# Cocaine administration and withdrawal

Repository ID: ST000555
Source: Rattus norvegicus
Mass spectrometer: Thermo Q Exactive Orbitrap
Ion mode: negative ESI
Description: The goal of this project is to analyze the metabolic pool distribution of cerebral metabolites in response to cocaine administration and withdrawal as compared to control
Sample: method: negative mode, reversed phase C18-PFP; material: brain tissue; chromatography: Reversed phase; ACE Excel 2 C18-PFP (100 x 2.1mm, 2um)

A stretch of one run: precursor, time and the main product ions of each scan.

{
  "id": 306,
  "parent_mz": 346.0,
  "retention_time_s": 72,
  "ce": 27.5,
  "masses": [210.9],
  "heights": [100]
}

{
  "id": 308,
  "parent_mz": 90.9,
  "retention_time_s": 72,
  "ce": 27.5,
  "masses": [90.9, 71.0, 59.0, 88.9],
  "heights": [100, 8, 7, 5]
}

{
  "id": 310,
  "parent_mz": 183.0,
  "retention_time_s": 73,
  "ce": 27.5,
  "masses": [165.0, 139.0],
  "heights": [100, 3]
}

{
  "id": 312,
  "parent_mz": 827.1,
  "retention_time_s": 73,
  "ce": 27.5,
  "masses": [665.0, 503.0, 749.0, 767.0, 586.9, 707.2, 341.1, 443.0, 605.0, 383.1, 485.1, 545.2, 340.5, 442.4],
  "heights": [100, 53, 36, 22, 14, 12, 10, 7, 5, 5, 5, 4, 2, 2]
}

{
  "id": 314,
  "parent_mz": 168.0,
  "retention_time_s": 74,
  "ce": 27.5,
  "masses": [123.9, 148.0, 168.0, 151.0, 139.1, 149.0],
  "heights": [100, 76, 5, 4, 2, 2]
}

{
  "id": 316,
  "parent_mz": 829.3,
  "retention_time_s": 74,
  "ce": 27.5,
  "masses": [666.0, 504.0, 665.1, 750.0, 503.1, 768.1, 588.0, 341.0, 708.3, 606.0, 667.1, 587.0, 767.3, 341.9, 749.2, 443.9, 442.9, 546.2, 383.1, 751.1, 604.7, 505.1],
  "heights": [100, 41, 35, 33, 32, 20, 13, 11, 10, 9, 9, 8, 8, 8, 6, 6, 5, 4, 3, 3, 3, 3]
}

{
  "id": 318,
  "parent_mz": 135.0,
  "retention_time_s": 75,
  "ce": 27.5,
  "masses": [135.0, 92.0, 91.0],
  "heights": [100, 4, 2]
}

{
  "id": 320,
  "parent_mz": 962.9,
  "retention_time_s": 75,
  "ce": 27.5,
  "masses": [827.2, 792.4, 793.1, 587.2, 790.4, 871.9, 503.0, 826.2, 801.0, 950.1, 665.2, 767.3, 842.1, 681.0, 673.0, 821.4, 578.7],
  "heights": [100, 34, 30, 26, 21, 19, 16, 13, 12, 11, 9, 6, 4, 4, 3, 3, 3]
}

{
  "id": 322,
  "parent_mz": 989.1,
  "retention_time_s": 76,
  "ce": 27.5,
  "masses": [827.1, 665.0, 323.1, 485.2, 749.1, 911.2, 707.1, 767.0, 869.3, 605.1, 503.0, 586.9, 604.4, 971.1, 545.1, 912.3, 852.9, 929.2, 928.4],
  "heights": [100, 46, 26, 18, 17, 16, 14, 8, 7, 7, 5, 5, 4, 4, 3, 3, 2, 2, 2]
}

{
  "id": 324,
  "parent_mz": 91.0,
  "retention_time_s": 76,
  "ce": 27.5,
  "masses": [90.9, 71.0, 59.0, 88.9],
  "heights": [100, 9, 7, 5]
}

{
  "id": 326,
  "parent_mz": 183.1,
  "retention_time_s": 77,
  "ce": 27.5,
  "masses": [165.0, 139.0],
  "heights": [100, 4]
}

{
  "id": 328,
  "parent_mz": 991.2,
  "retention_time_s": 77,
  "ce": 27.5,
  "masses": [828.1, 485.2, 666.1, 486.1, 912.1, 827.2, 665.0, 750.1, 606.1, 870.3, 605.2, 930.2, 767.9, 749.1, 708.3, 383.2, 911.1, 929.4, 384.3, 707.3, 767.1, 869.3],
  "heights": [100, 57, 52, 50, 41, 35, 28, 25, 14, 13, 12, 11, 9, 9, 7, 5, 5, 4, 4, 3, 3, 2]
}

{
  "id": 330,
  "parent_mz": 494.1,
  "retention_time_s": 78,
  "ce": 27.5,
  "masses": [463.9, 161.0, 485.1, 455.2, 434.3, 476.4, 450.2, 414.2, 143.1, 278.1, 416.4, 413.1, 284.9, 338.0, 449.1, 475.0, 432.2, 332.0, 245.1, 282.9, 483.6, 370.3],
  "heights": [100, 78, 57, 55, 39, 27, 24, 20, 20, 18, 13, 12, 11, 11, 11, 9, 9, 8, 8, 8, 7, 7]
}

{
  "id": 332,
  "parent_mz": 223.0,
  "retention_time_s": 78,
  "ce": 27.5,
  "masses": [206.0, 205.1],
  "heights": [100, 32]
}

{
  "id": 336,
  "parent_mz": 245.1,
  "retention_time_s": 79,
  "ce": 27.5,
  "masses": [203.0, 185.0, 228.0, 204.2, 227.1],
  "heights": [100, 13, 11, 5, 3]
}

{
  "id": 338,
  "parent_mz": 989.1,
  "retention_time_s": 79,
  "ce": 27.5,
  "masses": [827.1, 665.0, 485.2, 911.0, 749.1, 605.2, 707.3, 766.9, 929.2, 383.1, 503.1, 869.3, 545.2, 826.5, 647.2, 604.5, 586.9, 502.5, 575.2, 340.9],
  "heights": [100, 79, 67, 28, 28, 23, 10, 8, 8, 8, 8, 7, 4, 4, 3, 3, 3, 3, 2, 2]
}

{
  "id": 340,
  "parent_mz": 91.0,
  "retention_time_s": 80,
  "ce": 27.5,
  "masses": [91.0, 71.0, 58.9, 89.1],
  "heights": [100, 8, 7, 4]
}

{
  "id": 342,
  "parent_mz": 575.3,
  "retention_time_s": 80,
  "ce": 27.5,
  "masses": [536.2, 545.1, 494.2, 515.3, 520.8, 556.0, 565.1, 554.4, 566.0, 383.2, 481.9, 558.5, 540.4, 420.0, 545.7, 532.1, 536.9, 429.6, 487.8, 455.0, 557.4, 238.2],
  "heights": [100, 94, 62, 55, 30, 29, 26, 16, 14, 14, 8, 6, 6, 5, 5, 5, 5, 5, 4, 3, 3, 3]
}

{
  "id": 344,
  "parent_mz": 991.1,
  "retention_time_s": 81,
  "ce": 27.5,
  "masses": [828.1, 666.1, 665.0, 827.1, 912.3, 750.0, 503.0, 930.1, 606.1, 911.6, 768.1, 749.1, 504.1, 972.1, 605.0, 708.3, 545.2, 546.3, 766.9, 485.2, 870.3, 575.9],
  "heights": [100, 77, 54, 40, 35, 28, 19, 19, 19, 17, 15, 14, 14, 12, 11, 10, 10, 7, 7, 6, 6, 5]
}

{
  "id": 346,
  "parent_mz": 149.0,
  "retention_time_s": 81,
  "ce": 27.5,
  "masses": [149.0, 100.8, 91.9, 120.8, 105.2, 130.0, 75.9, 131.0, 74.8, 57.2],
  "heights": [100, 42, 5, 3, 3, 3, 2, 1, 1, 1]
}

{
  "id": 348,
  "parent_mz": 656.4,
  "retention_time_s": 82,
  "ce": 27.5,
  "masses": [626.1, 617.3, 596.4, 575.1, 545.0, 575.9, 610.9, 626.9, 278.4, 536.1, 515.4, 597.2, 611.7, 371.3, 494.3, 638.1, 595.2, 614.2, 339.0],
  "heights": [100, 93, 43, 42, 12, 8, 7, 6, 6, 6, 4, 4, 3, 3, 3, 3, 3, 2, 2]
}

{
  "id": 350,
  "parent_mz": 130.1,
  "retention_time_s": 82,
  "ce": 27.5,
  "masses": [130.0],
  "heights": [100]
}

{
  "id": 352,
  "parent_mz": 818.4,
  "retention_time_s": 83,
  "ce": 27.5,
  "masses": [737.2, 779.3, 758.3, 788.2, 656.1, 677.3, 698.1, 707.1, 485.2, 617.3, 800.2, 758.9, 626.2, 738.3],
  "heights": [100, 70, 63, 46, 28, 21, 20, 15, 5, 5, 4, 4, 3, 2]
}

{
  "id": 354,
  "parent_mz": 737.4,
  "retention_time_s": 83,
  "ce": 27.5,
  "masses": [656.1, 698.2, 677.3, 707.2, 596.3, 626.3, 617.2, 575.3, 657.0, 719.1, 485.5, 664.9, 647.3, 659.4],
  "heights": [100, 94, 73, 55, 27, 21, 16, 15, 9, 4, 4, 3, 2, 2]
}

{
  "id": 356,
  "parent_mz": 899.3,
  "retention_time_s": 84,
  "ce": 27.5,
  "masses": [818.2, 860.2, 839.4, 737.2, 758.3, 869.2, 779.3, 788.2, 698.4, 827.1, 647.2, 840.0, 485.2, 869.9, 707.2, 809.3, 827.9, 618.8],
  "heights": [100, 97, 65, 47, 41, 36, 23, 12, 12, 9, 7, 5, 5, 3, 3, 3, 2, 2]
}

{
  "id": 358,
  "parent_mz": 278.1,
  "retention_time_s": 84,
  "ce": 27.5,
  "masses": [187.9, 230.1, 116.1, 218.1, 260.0, 161.0, 101.1, 158.0, 200.1],
  "heights": [100, 45, 13, 12, 11, 10, 6, 5, 3]
}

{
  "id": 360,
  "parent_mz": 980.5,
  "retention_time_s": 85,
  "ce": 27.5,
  "masses": [899.3, 941.2, 818.4, 920.3, 860.3, 950.2, 839.2, 779.4, 869.2, 941.9, 728.2, 920.9, 788.2, 827.1, 485.2, 809.2, 647.3, 861.1, 665.1, 707.4, 901.8, 950.8],
  "heights": [100, 53, 50, 49, 28, 26, 24, 17, 16, 12, 11, 9, 6, 6, 5, 4, 4, 4, 4, 3, 3, 3]
}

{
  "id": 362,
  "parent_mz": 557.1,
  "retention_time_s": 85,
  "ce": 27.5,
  "masses": [278.0, 188.1, 230.1, 312.5],
  "heights": [100, 15, 4, 3]
}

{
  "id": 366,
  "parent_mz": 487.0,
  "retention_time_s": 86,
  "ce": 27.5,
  "masses": [243.1, 200.1],
  "heights": [100, 3]
}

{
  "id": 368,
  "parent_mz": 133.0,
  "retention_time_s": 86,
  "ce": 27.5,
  "masses": [133.2, 87.1, 101.0, 85.0, 116.1],
  "heights": [100, 1, 1, 1, 1]
}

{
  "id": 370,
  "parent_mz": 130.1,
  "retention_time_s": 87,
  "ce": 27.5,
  "masses": [130.0],
  "heights": [100]
}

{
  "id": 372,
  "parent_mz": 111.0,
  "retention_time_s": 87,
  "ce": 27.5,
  "masses": [110.9],
  "heights": [100]
}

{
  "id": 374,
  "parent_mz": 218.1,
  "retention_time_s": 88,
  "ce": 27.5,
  "masses": [87.9, 146.0],
  "heights": [100, 7]
}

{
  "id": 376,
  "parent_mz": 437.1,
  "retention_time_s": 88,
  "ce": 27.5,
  "masses": [218.1],
  "heights": [100]
}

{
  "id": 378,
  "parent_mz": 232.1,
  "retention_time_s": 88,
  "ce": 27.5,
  "masses": [151.9, 153.1, 81.0, 79.9],
  "heights": [100, 7, 5, 3]
}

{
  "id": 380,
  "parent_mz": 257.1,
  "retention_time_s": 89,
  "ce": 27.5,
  "masses": [124.9],
  "heights": [100]
}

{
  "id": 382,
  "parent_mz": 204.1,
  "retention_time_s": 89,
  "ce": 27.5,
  "masses": [160.0, 161.1],
  "heights": [100, 8]
}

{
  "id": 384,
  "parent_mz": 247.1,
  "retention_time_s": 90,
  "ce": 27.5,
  "masses": [117.9, 127.9],
  "heights": [100, 53]
}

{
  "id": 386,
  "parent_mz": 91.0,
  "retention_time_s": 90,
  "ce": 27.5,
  "masses": [90.9, 70.9, 59.0, 88.9],
  "heights": [100, 9, 7, 6]
}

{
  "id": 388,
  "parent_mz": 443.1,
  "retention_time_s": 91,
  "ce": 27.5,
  "masses": [401.1, 326.1, 399.2, 381.2, 402.2, 425.2, 357.2, 327.1, 355.2, 382.2, 339.1, 340.2, 383.1, 282.2, 426.2, 358.3, 314.1, 356.2, 284.2],
  "heights": [100, 67, 55, 39, 21, 20, 19, 13, 11, 11, 8, 7, 6, 5, 4, 4, 4, 2, 2]
}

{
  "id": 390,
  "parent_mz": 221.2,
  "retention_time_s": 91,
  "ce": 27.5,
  "masses": [200.1, 201.1, 177.0, 175.9],
  "heights": [100, 4, 3, 3]
}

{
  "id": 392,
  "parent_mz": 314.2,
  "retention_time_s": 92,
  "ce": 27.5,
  "masses": [152.0],
  "heights": [100]
}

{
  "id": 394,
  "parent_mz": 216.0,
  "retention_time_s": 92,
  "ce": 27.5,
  "masses": [136.0, 80.9, 79.9, 216.0, 137.1, 95.9],
  "heights": [100, 16, 14, 11, 7, 2]
}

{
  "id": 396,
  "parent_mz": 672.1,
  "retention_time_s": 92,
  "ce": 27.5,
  "masses": [655.2, 640.6, 627.0, 559.3, 654.2, 653.0, 510.8, 650.6, 625.5, 629.8, 573.2, 537.7, 628.1, 517.4, 551.4, 449.1, 265.0, 604.9, 598.5, 418.2, 633.2, 581.4],
  "heights": [100, 81, 79, 76, 72, 71, 39, 32, 32, 32, 25, 24, 22, 21, 21, 21, 20, 20, 20, 19, 19, 18]
}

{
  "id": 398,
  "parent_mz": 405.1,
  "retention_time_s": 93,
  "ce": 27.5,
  "masses": [362.0, 289.9, 152.0, 272.1, 344.0, 212.0, 221.2, 179.2, 182.2, 181.6, 140.0, 371.9, 326.1, 233.1, 250.8, 315.2, 387.2],
  "heights": [100, 38, 28, 26, 15, 10, 7, 7, 6, 4, 3, 3, 3, 2, 2, 2, 2]
}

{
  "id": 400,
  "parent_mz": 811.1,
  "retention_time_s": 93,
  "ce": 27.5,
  "masses": [405.0],
  "heights": [100]
}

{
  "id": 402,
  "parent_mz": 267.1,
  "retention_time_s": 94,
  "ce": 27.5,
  "masses": [134.9, 136.0],
  "heights": [100, 4]
}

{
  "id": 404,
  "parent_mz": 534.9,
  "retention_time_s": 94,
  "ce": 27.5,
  "masses": [267.2],
  "heights": [100]
}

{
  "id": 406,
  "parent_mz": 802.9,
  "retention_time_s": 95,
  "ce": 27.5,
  "masses": [535.1, 267.1, 534.4],
  "heights": [100, 60, 9]
}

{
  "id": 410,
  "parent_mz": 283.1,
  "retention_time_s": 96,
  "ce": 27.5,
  "masses": [151.0, 152.0],
  "heights": [100, 4]
}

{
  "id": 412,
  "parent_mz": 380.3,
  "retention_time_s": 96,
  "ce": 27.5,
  "masses": [308.1, 362.1, 309.2, 263.1, 146.0, 290.1, 363.2, 200.1],
  "heights": [100, 21, 13, 5, 3, 3, 3, 2]
}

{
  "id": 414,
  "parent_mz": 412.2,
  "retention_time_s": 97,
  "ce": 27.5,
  "masses": [283.0, 135.0, 128.0, 284.1],
  "heights": [100, 28, 8, 3]
}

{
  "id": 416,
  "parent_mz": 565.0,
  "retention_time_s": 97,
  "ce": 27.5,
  "masses": [282.0],
  "heights": [100]
}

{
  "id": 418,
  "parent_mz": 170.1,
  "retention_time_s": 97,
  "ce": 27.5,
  "masses": [127.9, 125.8, 67.0, 142.0, 57.9, 108.0],
  "heights": [100, 66, 14, 13, 3, 2]
}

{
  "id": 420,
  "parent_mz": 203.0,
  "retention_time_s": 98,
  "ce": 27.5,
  "masses": [172.9, 123.0, 202.9, 174.0, 121.1, 96.9, 124.0],
  "heights": [100, 51, 6, 6, 5, 3, 2]
}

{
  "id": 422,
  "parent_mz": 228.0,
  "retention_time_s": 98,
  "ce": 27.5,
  "masses": [148.0, 146.0, 80.9, 79.9, 209.1, 164.0, 210.1, 148.9, 228.2, 183.2, 147.0, 184.1, 211.0, 185.2],
  "heights": [100, 59, 17, 15, 14, 11, 8, 7, 6, 5, 4, 4, 3, 3]
}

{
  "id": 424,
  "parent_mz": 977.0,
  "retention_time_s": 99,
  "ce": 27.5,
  "masses": [897.4, 841.0, 765.3, 768.0, 914.3, 821.3, 959.3, 699.5, 939.4, 945.2, 879.1, 958.5, 941.1, 773.0, 842.2, 931.9, 851.4, 891.8, 831.4, 960.6, 857.6, 815.3],
  "heights": [100, 54, 31, 15, 14, 14, 12, 12, 11, 11, 9, 9, 9, 8, 7, 7, 7, 7, 7, 7, 6, 6]
}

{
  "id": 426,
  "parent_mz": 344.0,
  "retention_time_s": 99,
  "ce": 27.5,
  "masses": [300.1, 190.0, 282.1, 302.1, 234.0, 285.0, 258.1, 325.9, 299.2, 325.0, 301.3],
  "heights": [100, 33, 20, 10, 7, 6, 5, 5, 4, 3, 2]
}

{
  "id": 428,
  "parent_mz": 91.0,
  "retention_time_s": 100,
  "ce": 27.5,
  "masses": [90.8, 70.9, 58.9, 88.9],
  "heights": [100, 9, 7, 3]
}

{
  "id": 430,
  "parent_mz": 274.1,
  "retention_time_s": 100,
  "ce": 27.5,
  "masses": [230.1, 173.1],
  "heights": [100, 10]
}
